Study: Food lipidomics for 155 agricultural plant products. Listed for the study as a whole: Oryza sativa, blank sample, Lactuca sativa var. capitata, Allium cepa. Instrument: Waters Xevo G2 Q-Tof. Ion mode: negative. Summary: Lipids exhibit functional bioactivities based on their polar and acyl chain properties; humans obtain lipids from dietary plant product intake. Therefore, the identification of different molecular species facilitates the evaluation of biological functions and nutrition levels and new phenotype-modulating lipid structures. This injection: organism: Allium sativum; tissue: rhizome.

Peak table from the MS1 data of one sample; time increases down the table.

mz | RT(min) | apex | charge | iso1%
123.052 | 4.40 | 1.0e2 | - | -
158.977 | 4.40 | 4.5e2 | - | -
383.350 | 4.40 | 1.7e2 | - | -
979.607 | 4.40 | 1.1e2 | - | -
801.539 | 4.40 | 1.0e2 | - | -
883.560 | 4.40 | 1.4e2 | - | -
793.425 | 4.40 | 1.2e2 | - | -
913.529 | 4.40 | 9.9e1 | - | -
741.536 | 4.41 | 3.2e2 | - | -
740.513 | 4.41 | 2.1e2 | - | -
767.537 | 4.41 | 4.9e2 | - | -
693.442 | 4.41 | 2.8e2 | - | -
821.579 | 4.41 | 2.6e2 | - | -
740.533 | 4.41 | 2.4e2 | - | -
123.056 | 4.41 | 2.2e2 | - | -
844.585 | 4.41 | 1.8e2 | - | -
715.522 | 4.42 | 3.7e2 | - | -
693.457 | 4.42 | 2.8e2 | - | -
790.554 | 4.42 | 2.4e2 | - | -
800.563 | 4.43 | 4.4e2 | - | -
806.554 | 4.43 | 3.5e2 | 1 | 65
136.054 | 4.43 | 1.9e2 | - | -
219.845 | 4.43 | 2.8e2 | - | -
1592.127 | 4.43 | 1.2e2 | - | -
146.875 | 4.44 | 1.0e2 | - | -
989.643 | 4.45 | 3.8e2 | - | -
844.550 | 4.45 | 2.0e2 | - | -
219.849 | 4.45 | 1.9e2 | - | -
976.501 | 4.45 | 1.5e2 | - | -
878.529 | 4.45 | 2.1e2 | - | -
669.452 | 4.45 | 1.7e2 | - | -
845.558 | 4.46 | 3.4e2 | - | -
841.565 | 4.46 | 3.1e2 | - | -
322.712 | 4.46 | 1.9e2 | - | -
871.569 | 4.46 | 1.7e2 | - | -
952.527 | 4.46 | 4.0e2 | - | -
842.565 | 4.46 | 3.2e2 | - | -
815.538 | 4.46 | 3.0e2 | - | -
1476.105 | 4.46 | 3.0e2 | - | -
950.494 | 4.46 | 2.5e2 | - | -
324.716 | 4.46 | 1.8e2 | - | -
836.480 | 4.46 | 1.2e2 | - | -
829.589 | 4.47 | 4.6e2 | - | -
182.837 | 4.47 | 2.1e2 | - | -
199.805 | 4.47 | 1.8e2 | - | -
106.040 | 4.47 | 1.4e2 | - | -
320.719 | 4.47 | 2.4e2 | - | -
197.812 | 4.48 | 3.6e2 | - | -
822.560 | 4.48 | 2.2e2 | - | -
197.806 | 4.48 | 3.3e2 | - | -
122.036 | 4.48 | 1.2e2 | - | -
872.554 | 4.48 | 4.3e2 | - | -
796.539 | 4.48 | 4.0e2 | - | -
815.552 | 4.48 | 2.1e2 | - | -
1184.749 | 4.48 | 1.8e2 | - | -
740.529 | 4.48 | 1.6e2 | - | -
951.527 | 4.49 | 2.5e2 | - | -
942.480 | 4.49 | 1.7e2 | - | -
953.503 | 4.49 | 1.1e2 | - | -
793.539 | 4.49 | 3.3e2 | - | -
758.463 | 4.49 | 2.6e2 | - | -
693.464 | 4.49 | 2.5e2 | - | -
485.281 | 4.49 | 1.2e2 | - | -
738.515 | 4.49 | 1.2e2 | - | -
121.034 | 4.49 | 1.1e2 | - | -
842.594 | 4.50 | 3.7e2 | - | -
878.506 | 4.50 | 1.9e2 | - | -
1474.075 | 4.50 | 1.5e2 | - | -
697.468 | 4.50 | 2.8e2 | - | -
823.549 | 4.50 | 1.4e2 | - | -
1476.102 | 4.50 | 1.9e2 | - | -
846.558 | 4.50 | 1.4e2 | - | -
673.490 | 4.50 | 1.3e2 | - | -
954.512 | 4.51 | 1.1e2 | - | -
831.574 | 4.52 | 4.6e2 | - | -
412.393 | 4.52 | 9.8e1 | - | -
989.490 | 4.52 | 1.3e2 | - | -
169.874 | 4.53 | 3.6e2 | - | -
848.589 | 4.53 | 2.1e2 | - | -
698.487 | 4.53 | 2.0e2 | - | -
872.567 | 4.53 | 2.0e2 | - | -
846.581 | 4.53 | 1.8e2 | - | -
162.839 | 4.53 | 1.2e2 | - | -
107.028 | 4.53 | 2.0e2 | - | -
673.452 | 4.53 | 1.5e2 | - | -
137.028 | 4.53 | 1.0e2 | - | -
743.539 | 4.54 | 4.7e2 | - | -
792.533 | 4.54 | 4.0e2 | 1 | 54
856.531 | 4.54 | 3.1e2 | - | -
845.574 | 4.54 | 1.8e2 | - | -
146.966 | 4.54 | 1.8e2 | - | -
144.019 | 4.54 | 9.9e1 | - | -
142.881 | 4.54 | 2.6e2 | - | -
121.043 | 4.54 | 2.2e2 | - | -
871.570 | 4.54 | 2.1e2 | - | -
669.462 | 4.54 | 1.7e2 | - | -
144.880 | 4.55 | 1.6e2 | - | -
174.958 | 4.55 | 1.4e2 | - | -
822.568 | 4.55 | 4.7e2 | - | -
795.532 | 4.55 | 4.4e2 | - | -
848.578 | 4.55 | 3.7e2 | - | -
219.841 | 4.55 | 2.6e2 | - | -
918.555 | 4.56 | 3.7e2 | - | -
219.845 | 4.56 | 3.0e2 | - | -
715.510 | 4.56 | 2.7e2 | - | -
160.843 | 4.56 | 2.0e2 | - | -
119.027 | 4.56 | 1.3e2 | - | -
191.021 | 4.56 | 3.0e2 | - | -
191.013 | 4.57 | 2.2e2 | - | -
880.537 | 4.57 | 2.0e2 | - | -
703.388 | 4.57 | 1.4e2 | - | -
111.008 | 4.57 | 1.1e2 | - | -
827.572 | 4.57 | 3.1e2 | - | -
854.509 | 4.57 | 1.6e2 | - | -
872.572 | 4.57 | 2.8e2 | - | -
817.591 | 4.57 | 1.4e2 | - | -
138.019 | 4.58 | 2.2e2 | - | -
160.053 | 4.59 | 1.4e2 | - | -
941.512 | 4.59 | 1.4e2 | - | -
856.549 | 4.59 | 3.5e2 | - | -
116.025 | 4.59 | 1.1e2 | - | -
884.553 | 4.59 | 2.1e2 | - | -
162.839 | 4.59 | 2.1e2 | - | -
854.588 | 4.59 | 1.2e2 | - | -
854.532 | 4.60 | 2.4e2 | - | -
324.720 | 4.60 | 3.9e2 | - | -
817.559 | 4.61 | 3.0e2 | - | -
814.562 | 4.61 | 1.8e2 | - | -
844.577 | 4.61 | 1.8e2 | - | -
882.526 | 4.61 | 1.4e2 | - | -
693.448 | 4.61 | 4.7e2 | - | -
130.038 | 4.61 | 2.2e2 | - | -
148.047 | 4.61 | 1.4e2 | - | -
847.579 | 4.62 | 4.4e2 | - | -
856.536 | 4.62 | 3.6e2 | - | -
873.586 | 4.62 | 1.6e2 | - | -
846.567 | 4.62 | 4.4e2 | - | -
199.809 | 4.63 | 4.2e2 | - | -
142.039 | 4.63 | 1.3e2 | - | -
743.543 | 4.63 | 4.3e2 | - | -
144.879 | 4.63 | 2.2e2 | - | -
318.720 | 4.63 | 2.0e2 | - | -
843.550 | 4.64 | 3.1e2 | - | -
219.846 | 4.64 | 2.9e2 | - | -
320.715 | 4.64 | 3.2e2 | - | -
879.525 | 4.64 | 1.4e2 | - | -
854.505 | 4.64 | 1.3e2 | - | -
716.508 | 4.64 | 2.2e2 | - | -
669.452 | 4.64 | 2.1e2 | - | -
320.719 | 4.65 | 2.5e2 | - | -
715.499 | 4.65 | 2.3e2 | - | -
130.041 | 4.65 | 2.2e2 | - | -
832.605 | 4.65 | 4.2e2 | - | -
182.837 | 4.65 | 2.4e2 | - | -
954.529 | 4.65 | 2.1e2 | - | -
121.039 | 4.65 | 2.0e2 | - | -
756.445 | 4.65 | 1.4e2 | - | -
139.006 | 4.65 | 1.2e2 | - | -
858.520 | 4.66 | 3.3e2 | - | -
693.457 | 4.66 | 2.3e2 | - | -
847.569 | 4.66 | 3.9e2 | - | -
107.025 | 4.66 | 2.0e2 | - | -
142.882 | 4.67 | 2.8e2 | - | -
859.521 | 4.67 | 2.7e2 | - | -
898.581 | 4.67 | 1.1e2 | - | -
822.566 | 4.68 | 3.2e2 | - | -
816.580 | 4.68 | 1.9e2 | - | -
817.563 | 4.68 | 1.8e2 | - | -
620.548 | 4.68 | 1.6e2 | - | -
197.807 | 4.68 | 4.6e2 | - | -
219.846 | 4.68 | 3.6e2 | - | -
160.840 | 4.68 | 1.9e2 | - | -
221.844 | 4.69 | 2.7e2 | - | -
873.588 | 4.69 | 2.2e2 | - | -
106.042 | 4.69 | 1.7e2 | - | -
191.016 | 4.69 | 1.3e2 | - | -
735.472 | 4.69 | 1.2e2 | - | -
841.587 | 4.70 | 3.0e2 | - | -
106.037 | 4.70 | 3.5e2 | - | -
848.590 | 4.71 | 2.3e2 | - | -
793.535 | 4.71 | 2.2e2 | - | -
111.009 | 4.71 | 2.1e2 | - | -
146.964 | 4.71 | 1.5e2 | - | -
714.518 | 4.71 | 1.8e2 | - | -
858.531 | 4.71 | 1.2e2 | - | -
107.028 | 4.72 | 2.9e2 | - | -
160.845 | 4.72 | 1.4e2 | - | -
109.039 | 4.72 | 3.8e2 | - | -
758.463 | 4.72 | 2.4e2 | - | -
119.027 | 4.72 | 2.0e2 | - | -
831.599 | 4.72 | 4.9e2 | - | -
571.511 | 4.72 | 2.8e2 | - | -
195.813 | 4.73 | 4.3e2 | - | -
819.560 | 4.73 | 4.0e2 | - | -
669.450 | 4.73 | 3.1e2 | - | -
255.821 | 4.73 | 1.5e2 | - | -
698.484 | 4.74 | 4.3e2 | - | -
693.447 | 4.74 | 2.8e2 | - | -
182.835 | 4.74 | 2.4e2 | - | -
843.545 | 4.74 | 1.5e2 | - | -
